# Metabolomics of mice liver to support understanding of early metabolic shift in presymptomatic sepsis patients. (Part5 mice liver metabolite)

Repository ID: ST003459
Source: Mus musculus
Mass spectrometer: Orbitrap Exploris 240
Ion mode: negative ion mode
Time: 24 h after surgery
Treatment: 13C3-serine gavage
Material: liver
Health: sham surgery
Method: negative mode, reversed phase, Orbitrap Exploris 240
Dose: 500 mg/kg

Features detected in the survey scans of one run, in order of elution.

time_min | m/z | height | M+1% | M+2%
1.49 | 239.930 | 1.2e5 | - | -
1.49 | 149.046 | 1.1e5 | - | -
1.49 | 501.951 | 8.3e4 | - | -
1.49 | 429.997 | 7.2e4 | - | -
1.49 | 230.023 | 4.4e4 | - | -
1.50 | 237.934 | 3.4e5 | - | -
1.50 | 275.907 | 2.7e5 | - | -
1.50 | 346.944 | 2.4e5 | - | -
1.50 | 354.976 | 2.1e5 | - | -
1.50 | 247.962 | 2.0e5 | - | -
1.50 | 308.971 | 1.3e5 | - | -
1.50 | 365.005 | 1.2e5 | - | -
1.50 | 319.000 | 1.0e5 | 15 | -
1.50 | 134.988 | 9.1e4 | - | -
1.50 | 256.955 | 9.0e4 | - | -
1.50 | 382.921 | 8.0e4 | - | -
1.50 | 380.924 | 7.8e4 | - | -
1.50 | 356.973 | 5.7e4 | - | -
1.50 | 310.968 | 4.3e4 | - | -
1.52 | 207.837 | 3.2e5 | - | -
1.52 | 205.840 | 3.2e5 | - | -
1.52 | 137.899 | 2.9e5 | - | -
1.52 | 197.902 | 2.8e5 | - | -
1.52 | 163.847 | 1.1e5 | - | -
1.52 | 209.834 | 1.0e5 | - | -
1.52 | 197.808 | 1.0e5 | - | -
1.52 | 199.899 | 9.5e4 | - | -
1.52 | 238.875 | 9.2e4 | - | -
1.52 | 123.902 | 8.4e4 | - | -
1.52 | 129.867 | 7.6e4 | - | -
1.52 | 153.912 | 7.4e4 | - | -
1.52 | 189.870 | 6.7e4 | - | -
1.52 | 248.904 | 6.6e4 | - | -
1.52 | 148.879 | 6.6e4 | - | -
1.52 | 228.846 | 6.1e4 | - | -
1.52 | 305.918 | 5.8e4 | - | -
1.52 | 213.873 | 5.0e4 | - | -
1.52 | 143.884 | 4.4e4 | - | -
1.52 | 267.944 | 4.3e4 | - | -
1.53 | 100.934 | 3.1e5 | - | -
1.53 | 129.936 | 2.5e5 | - | -
1.53 | 161.850 | 1.3e5 | - | -
1.53 | 219.863 | 1.1e5 | - | -
1.53 | 173.926 | 9.7e4 | - | -
1.53 | 144.923 | 9.3e4 | - | -
1.53 | 85.947 | 6.9e4 | - | -
1.53 | 293.885 | 4.7e4 | - | -
1.53 | 265.890 | 4.6e4 | - | -
1.54 | 88.040 | 3.3e5 | - | -
1.54 | 177.903 | 2.8e5 | - | -
1.54 | 188.941 | 2.1e5 | - | -
1.54 | 160.062 | 2.0e5 | - | -
1.54 | 170.941 | 1.6e5 | - | -
1.54 | 185.057 | 1.3e5 | - | -
1.54 | 185.947 | 1.3e5 | - | -
1.54 | 549.168 | 9.1e4 | 38 | 22
1.54 | 154.947 | 8.1e4 | - | -
1.54 | 347.075 | 7.4e4 | - | -
1.54 | 302.055 | 6.2e4 | - | -
1.54 | 197.940 | 6.1e4 | - | -
1.54 | 196.941 | 5.7e4 | - | -
1.54 | 141.936 | 5.7e4 | - | -
1.55 | 261.073 | 3.0e5 | - | -
1.55 | 232.931 | 2.9e5 | 17 | -
1.55 | 99.009 | 2.6e5 | - | -
1.55 | 203.067 | 2.5e5 | - | -
1.55 | 260.089 | 2.2e5 | - | -
1.55 | 216.099 | 2.2e5 | - | -
1.55 | 191.020 | 2.2e5 | - | -
1.55 | 254.015 | 1.7e5 | - | -
1.55 | 287.002 | 1.4e5 | - | -
1.55 | 129.019 | 1.3e5 | - | -
1.55 | 229.937 | 1.2e5 | - | -
1.55 | 111.009 | 1.1e5 | - | -
1.55 | 157.931 | 1.1e5 | - | -
1.55 | 142.999 | 1.1e5 | - | -
1.55 | 208.986 | 1.0e5 | - | -
1.55 | 143.952 | 1.0e5 | - | -
1.55 | 191.050 | 9.9e4 | - | -
1.55 | 304.115 | 9.3e4 | - | -
1.55 | 175.942 | 8.6e4 | - | -
1.55 | 128.035 | 6.8e4 | - | -
1.55 | 355.009 | 6.6e4 | - | -
1.55 | 189.940 | 6.0e4 | - | -
1.55 | 299.919 | 5.9e4 | - | -
1.55 | 186.934 | 5.8e4 | - | -
1.55 | 242.151 | 5.0e4 | - | -
1.55 | 85.029 | 4.6e4 | - | -
1.56 | 102.949 | 2.4e5 | - | -
1.56 | 315.885 | 1.3e5 | - | -
1.56 | 253.131 | 9.2e4 | - | -
1.56 | 279.908 | 6.0e4 | - | -
1.56 | 289.937 | 5.5e4 | - | -
1.56 | 325.913 | 5.1e4 | - | -
1.57 | 317.882 | 6.9e4 | - | -
1.59 | 232.939 | 7.7e4 | - | -
1.60 | 221.902 | 3.1e5 | - | -
1.60 | 257.879 | 1.6e5 | - | -
1.60 | 125.018 | 1.1e5 | - | -
1.60 | 259.876 | 9.9e4 | - | -
1.60 | 339.838 | 9.9e4 | 19 | 43
1.60 | 177.913 | 9.7e4 | - | -
1.60 | 222.911 | 8.3e4 | - | -
1.60 | 71.014 | 7.9e4 | - | -
1.60 | 228.081 | 7.3e4 | - | -
1.60 | 159.011 | 7.0e4 | - | -
1.60 | 215.937 | 6.7e4 | - | -
1.60 | 390.870 | 5.5e4 | - | -
1.60 | 227.937 | 5.2e4 | - | -
1.60 | 319.947 | 4.7e4 | - | -
1.60 | 331.948 | 4.3e4 | - | -
1.61 | 207.051 | 1.1e5 | - | -
1.63 | 257.819 | 9.7e4 | - | -
1.65 | 255.822 | 1.1e5 | - | -
1.65 | 199.805 | 5.2e4 | - | -
1.66 | 221.843 | 1.2e5 | - | -
1.67 | 249.055 | 7.6e4 | - | -
1.70 | 100.934 | 1.6e5 | - | -
1.70 | 209.834 | 1.6e5 | - | -
1.70 | 187.874 | 1.5e5 | - | -
1.70 | 265.890 | 7.2e4 | - | -
1.70 | 352.853 | 5.3e4 | - | -
1.70 | 283.856 | 5.1e4 | - | -
1.71 | 161.850 | 1.9e5 | - | -
1.71 | 163.847 | 1.8e5 | - | -
1.71 | 129.936 | 1.7e5 | - | -
1.71 | 189.870 | 1.1e5 | - | -
1.71 | 293.885 | 9.5e4 | - | -
1.71 | 143.884 | 7.3e4 | - | -
1.71 | 270.911 | 5.2e4 | - | -
1.71 | 169.907 | 5.2e4 | - | -
1.72 | 265.851 | 4.5e4 | - | -
1.73 | 179.936 | 1.3e5 | - | -
1.73 | 153.913 | 1.3e5 | - | -
1.73 | 213.873 | 9.5e4 | 12 | -
1.73 | 275.918 | 7.5e4 | - | -
1.74 | 201.136 | 2.4e5 | - | -
1.74 | 656.715 | 5.4e4 | 30 | -
1.76 | 102.949 | 2.6e5 | - | -
1.76 | 157.872 | 2.1e5 | - | -
1.76 | 219.845 | 2.0e5 | - | -
1.76 | 229.874 | 1.9e5 | - | -
1.76 | 136.910 | 1.1e5 | - | -
1.76 | 231.871 | 7.6e4 | - | -
1.76 | 344.866 | 7.2e4 | 18 | -
1.76 | 334.838 | 5.5e4 | - | -
1.76 | 326.830 | 4.8e4 | - | -
1.76 | 210.885 | 4.3e4 | - | -
1.77 | 511.793 | 9.6e4 | 24 | -
1.77 | 338.859 | 4.7e4 | - | -
1.78 | 230.115 | 2.9e5 | - | -
1.78 | 238.875 | 1.3e5 | - | -
1.78 | 248.904 | 1.0e5 | - | -
1.78 | 465.787 | 9.9e4 | - | -
1.78 | 123.878 | 9.1e4 | - | -
1.78 | 303.912 | 7.4e4 | - | -
1.78 | 165.844 | 6.4e4 | - | -
1.78 | 252.916 | 6.2e4 | - | -
1.78 | 228.846 | 6.1e4 | - | -
1.78 | 210.879 | 5.8e4 | - | -
1.78 | 145.881 | 5.4e4 | - | -
1.78 | 242.888 | 5.1e4 | - | -
1.78 | 230.843 | 4.9e4 | - | -
1.78 | 162.893 | 4.9e4 | - | -
1.78 | 240.872 | 4.5e4 | - | -
1.78 | 315.864 | 4.4e4 | - | -
1.79 | 163.941 | 1.7e5 | - | -
1.79 | 123.902 | 1.5e5 | - | -
1.79 | 219.863 | 1.5e5 | - | -
1.79 | 223.902 | 1.2e5 | - | -
1.79 | 133.907 | 8.8e4 | - | -
1.79 | 173.926 | 8.1e4 | - | -
1.79 | 148.879 | 8.0e4 | - | -
1.79 | 91.912 | 7.3e4 | - | -
1.79 | 220.909 | 5.3e4 | - | -
1.79 | 141.912 | 5.0e4 | - | -
1.79 | 125.899 | 4.9e4 | - | -
1.80 | 348.859 | 1.9e5 | - | -
1.80 | 101.941 | 1.4e5 | - | -
1.80 | 122.894 | 4.7e4 | - | -
1.82 | 240.937 | 1.5e5 | - | -
1.82 | 158.908 | 5.9e4 | - | -
1.82 | 299.919 | 5.8e4 | - | -
1.83 | 251.973 | 3.4e5 | - | -
1.83 | 419.933 | 3.3e5 | 24 | -
1.83 | 89.024 | 3.2e5 | - | -
1.83 | 446.061 | 3.0e5 | 20 | -
1.83 | 250.965 | 2.7e5 | - | -
1.83 | 330.072 | 2.0e5 | - | -
1.83 | 349.120 | 1.4e5 | - | -
1.83 | 361.136 | 1.4e5 | - | -
1.83 | 653.940 | 1.1e5 | 28 | -
1.83 | 241.945 | 1.1e5 | - | -
1.83 | 307.000 | 1.1e5 | - | -
1.83 | 373.927 | 1.0e5 | - | -
1.83 | 242.934 | 1.0e5 | - | -
1.83 | 103.920 | 9.2e4 | - | -
1.83 | 253.970 | 9.1e4 | - | -
1.83 | 252.962 | 8.8e4 | - | -
1.83 | 242.015 | 8.5e4 | - | -
